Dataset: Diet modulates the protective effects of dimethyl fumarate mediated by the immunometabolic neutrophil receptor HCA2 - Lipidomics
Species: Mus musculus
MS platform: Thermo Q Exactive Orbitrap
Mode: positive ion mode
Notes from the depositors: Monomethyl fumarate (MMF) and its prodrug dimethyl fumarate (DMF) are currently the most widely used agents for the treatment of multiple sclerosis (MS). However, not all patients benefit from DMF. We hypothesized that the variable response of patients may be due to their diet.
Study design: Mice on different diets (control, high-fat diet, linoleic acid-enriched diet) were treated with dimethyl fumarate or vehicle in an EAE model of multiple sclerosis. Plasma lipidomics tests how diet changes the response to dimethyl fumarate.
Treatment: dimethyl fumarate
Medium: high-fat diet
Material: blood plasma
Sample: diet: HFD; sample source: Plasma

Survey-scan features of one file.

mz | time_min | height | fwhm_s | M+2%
981.868 | 21.19 | 8.8e6 | 22 | -
1549.383 | 21.19 | 8.4e6 | 11 | 67
1053.930 | 21.19 | 2.5e6 | 27 | -
1006.878 | 21.19 | 2.4e6 | 30 | -
960.802 | 21.19 | 2.0e6 | 27 | -
261.257 | 21.24 | 2.8e6 | 19 | -
2713.332 | 21.24 | 1.8e6 | 11 | -
367.335 | 21.24 | 1.7e6 | 33 | -
1364.347 | 21.29 | 1.0e7 | 14 | -
1351.205 | 21.29 | 9.0e6 | 14 | -
259.242 | 21.29 | 7.8e6 | 11 | -
273.257 | 21.29 | 7.2e6 | 14 | -
257.226 | 21.29 | 7.0e6 | 14 | -
313.288 | 21.29 | 6.5e6 | 11 | -
340.797 | 21.29 | 6.4e6 | 11 | -
341.047 | 21.29 | 6.0e6 | 11 | -
838.787 | 21.29 | 5.3e6 | 16 | -
1364.430 | 21.29 | 5.0e6 | 11 | -
2709.370 | 21.29 | 4.8e6 | 11 | -
285.257 | 21.29 | 3.1e6 | 11 | -
895.771 | 21.29 | 2.8e6 | 14 | -
299.273 | 21.29 | 2.8e6 | 14 | -
921.790 | 21.29 | 2.4e6 | 14 | -
327.304 | 21.29 | 2.3e6 | 11 | -
271.242 | 21.29 | 1.7e6 | 25 | -
2040.736 | 21.33 | 9.5e6 | 14 | -
561.523 | 21.33 | 3.5e6 | 19 | -
2715.337 | 21.33 | 2.6e6 | 11 | -
886.823 | 21.38 | 7.6e6 | 11 | -
699.608 | 21.38 | 7.2e6 | 14 | -
968.866 | 21.38 | 2.4e6 | 19 | -
631.566 | 21.42 | 8.9e6 | 14 | -
857.757 | 21.42 | 8.9e6 | 8 | -
305.247 | 21.42 | 5.7e6 | 19 | -
961.820 | 21.42 | 5.0e6 | 19 | -
551.503 | 21.42 | 4.4e6 | 11 | -
633.581 | 21.42 | 3.8e6 | 8 | -
912.838 | 21.42 | 1.7e6 | 19 | -
1067.950 | 21.42 | 1.6e6 | 17 | -
991.919 | 21.47 | 1.0e7 | 8 | -
1942.720 | 21.47 | 8.7e6 | 11 | 95
1987.779 | 21.47 | 8.2e6 | 8 | -
1345.160 | 21.47 | 5.7e6 | 17 | -
1374.193 | 21.47 | 1.4e6 | 20 | -
2612.374 | 21.52 | 9.0e6 | 11 | -
1316.076 | 21.52 | 7.6e6 | 11 | -
328.797 | 21.52 | 6.5e6 | 11 | -
329.047 | 21.52 | 5.7e6 | 11 | -
1316.419 | 21.52 | 4.3e6 | 11 | -
737.695 | 21.52 | 2.1e6 | 11 | -
369.271 | 21.52 | 9.5e5 | 17 | -
1991.809 | 21.56 | 7.1e6 | 14 | -
666.543 | 21.56 | 5.0e6 | 11 | -
647.577 | 21.56 | 2.1e6 | 11 | -
1247.152 | 21.56 | 1.3e6 | 14 | -
386.377 | 21.56 | 1.2e6 | 17 | -
701.619 | 21.56 | 1.2e6 | 19 | -
892.832 | 21.61 | 8.0e6 | 14 | -
563.539 | 21.61 | 3.8e6 | 11 | -
866.816 | 21.61 | 3.7e6 | 14 | -
2617.341 | 21.61 | 3.3e6 | 14 | -
2017.825 | 21.61 | 2.8e6 | 11 | -
1268.131 | 21.61 | 2.3e6 | 17 | -
938.854 | 21.61 | 1.9e6 | 17 | -
723.604 | 21.66 | 9.4e6 | 17 | -
589.555 | 21.66 | 8.1e6 | 11 | -
565.555 | 21.66 | 7.6e6 | 11 | -
1953.795 | 21.66 | 4.5e6 | 11 | -
836.805 | 21.66 | 3.7e6 | 20 | -
893.794 | 21.66 | 3.5e6 | 11 | -
1995.763 | 21.66 | 3.0e6 | 17 | -
1372.191 | 21.66 | 2.2e6 | 17 | -
856.811 | 21.66 | 1.9e6 | 11 | -
949.817 | 21.66 | 1.8e6 | 19 | -
685.589 | 21.70 | 1.1e7 | 11 | -
914.853 | 21.70 | 1.0e7 | 14 | -
1348.185 | 21.70 | 9.4e6 | 11 | -
1336.183 | 21.70 | 6.2e6 | 11 | -
651.607 | 21.70 | 5.3e6 | 20 | -
867.778 | 21.70 | 5.2e6 | 11 | -
607.566 | 21.70 | 5.0e6 | 11 | -
1008.896 | 21.70 | 4.1e6 | 11 | -
633.582 | 21.70 | 4.1e6 | 11 | -
919.809 | 21.70 | 2.8e6 | 11 | -
1081.959 | 21.70 | 1.8e6 | 17 | -
372.371 | 21.70 | 1.5e6 | 11 | -
663.455 | 21.70 | 1.1e6 | 75 | -
576.506 | 21.70 | 1.0e6 | 25 | -
1270.134 | 21.70 | 9.8e5 | 17 | -
1279.199 | 21.75 | 8.5e6 | 11 | -
1371.263 | 21.75 | 6.4e6 | 17 | -
659.598 | 21.75 | 4.6e6 | 11 | -
1351.206 | 21.75 | 4.2e6 | 11 | -
661.613 | 21.75 | 2.8e6 | 9 | -
635.597 | 21.75 | 2.6e6 | 11 | -
1045.968 | 21.75 | 2.2e6 | 11 | -
996.893 | 21.75 | 7.1e5 | 11 | -
920.862 | 21.80 | 7.0e6 | 14 | -
989.850 | 21.80 | 6.6e6 | 11 | -
940.869 | 21.80 | 5.5e6 | 17 | -
